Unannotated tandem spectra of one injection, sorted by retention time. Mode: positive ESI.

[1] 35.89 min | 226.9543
mz=121.106 int=849
mz=123.112 int=699
mz=137.957 int=699
mz=153.134 int=999
mz=158.964 int=849
mz=164.027 int=916
mz=183.198 int=982
mz=188.997 int=733
mz=190.128 int=866
mz=194.052 int=782
mz=208.077 int=882
mz=209.111 int=799
mz=210.113 int=716
mz=225.139 int=916

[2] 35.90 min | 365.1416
mz=121.110 int=807
mz=132.102 int=616
mz=135.113 int=684
mz=148.119 int=657
mz=153.090 int=657
mz=158.962 int=821
mz=235.064 int=643
mz=237.108 int=807
mz=249.925 int=835
mz=263.156 int=712
mz=288.151 int=616
mz=318.246 int=657
mz=342.033 int=630
mz=361.223 int=999

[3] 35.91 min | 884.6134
mz=158.972 int=279
mz=165.150 int=125
mz=181.086 int=125
mz=184.075 int=128
mz=187.067 int=125
mz=226.956 int=169
mz=264.268 int=166
mz=270.980 int=164
mz=300.999 int=128
mz=343.215 int=128
mz=347.119 int=125
mz=365.105 int=159
mz=434.320 int=137
mz=884.602 int=999

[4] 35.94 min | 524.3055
mz=125.097 int=94
mz=155.011 int=311
mz=173.022 int=199
mz=184.073 int=223
mz=270.280 int=150
mz=306.282 int=84
mz=319.180 int=79
mz=339.290 int=999
mz=340.292 int=156
mz=341.289 int=113
mz=352.289 int=135
mz=375.290 int=108
mz=469.264 int=85
mz=520.407 int=95

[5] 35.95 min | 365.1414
mz=158.965 int=228
mz=226.952 int=331
mz=235.146 int=135
mz=236.135 int=93
mz=249.120 int=102
mz=263.199 int=125
mz=293.161 int=93
mz=317.222 int=107
mz=346.397 int=114
mz=361.215 int=196
mz=361.241 int=169
mz=362.240 int=345
mz=363.251 int=235
mz=365.137 int=999

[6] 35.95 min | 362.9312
mz=158.967 int=999
mz=160.965 int=290
mz=226.952 int=439
mz=249.179 int=335
mz=262.054 int=225
mz=293.136 int=218
mz=297.199 int=214
mz=323.260 int=225
mz=332.220 int=239
mz=359.148 int=221
mz=359.216 int=328
mz=359.250 int=263
mz=361.146 int=263
mz=361.239 int=837

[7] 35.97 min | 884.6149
mz=139.099 int=123
mz=161.076 int=143
mz=184.070 int=250
mz=185.135 int=117
mz=217.056 int=123
mz=226.961 int=117
mz=242.923 int=125
mz=264.286 int=151
mz=264.332 int=156
mz=445.257 int=136
mz=476.105 int=123
mz=518.350 int=125
mz=570.863 int=120
mz=884.606 int=999

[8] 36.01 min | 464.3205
mz=133.100 int=171
mz=155.006 int=260
mz=177.100 int=132
mz=195.142 int=130
mz=253.116 int=137
mz=292.301 int=999
mz=293.303 int=418
mz=310.312 int=357
mz=329.168 int=126
mz=349.174 int=154
mz=373.267 int=132
mz=431.255 int=124
mz=461.287 int=132
mz=461.344 int=130

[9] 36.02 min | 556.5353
mz=135.115 int=96
mz=146.982 int=79
mz=158.965 int=78
mz=272.269 int=91
mz=283.264 int=999
mz=284.267 int=268
mz=285.269 int=77
mz=300.291 int=779
mz=301.294 int=175
mz=311.288 int=93
mz=318.302 int=71
mz=494.499 int=99
mz=553.432 int=75
mz=556.533 int=368

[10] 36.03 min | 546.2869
mz=120.966 int=249
mz=135.085 int=280
mz=173.033 int=267
mz=184.075 int=556
mz=194.060 int=249
mz=208.001 int=999
mz=337.275 int=240
mz=339.296 int=990
mz=340.292 int=330
mz=376.406 int=262
mz=379.281 int=240
mz=459.245 int=574
mz=460.261 int=597
mz=511.244 int=280

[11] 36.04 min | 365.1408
mz=124.992 int=790
mz=149.120 int=693
mz=158.960 int=983
mz=167.069 int=709
mz=195.101 int=709
mz=196.985 int=774
mz=225.108 int=999
mz=226.954 int=677
mz=232.067 int=693
mz=237.126 int=709
mz=288.235 int=774
mz=303.141 int=741
mz=303.193 int=693
mz=361.252 int=693

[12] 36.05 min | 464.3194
mz=142.048 int=70
mz=179.105 int=77
mz=193.084 int=124
mz=207.139 int=72
mz=245.113 int=72
mz=259.120 int=97
mz=264.160 int=72
mz=279.146 int=75
mz=281.146 int=72
mz=292.303 int=999
mz=293.307 int=145
mz=310.313 int=265
mz=390.278 int=136
mz=461.269 int=84

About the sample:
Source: Homo sapiens
Mass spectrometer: maXis
Study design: Sputum samples from cystic fibrosis patients were collected at a clinic and extracted with organic solvents. The study profiles metabolites in sputum by HPLC-MS, with extracted versus stored sample sets apparently compared.
Preparation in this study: Sputum collected in liquid nitrogen dewar; extracted with ethyl acetate and methanol; 1 hour HPLC run on maXis QTOF.
Sample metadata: clinical group: cystic fibrosis; method: maXis, HPLC 1 hour; material: sputum
Dataset: HPLC CF Sputa Ex v St May 2014 maxis
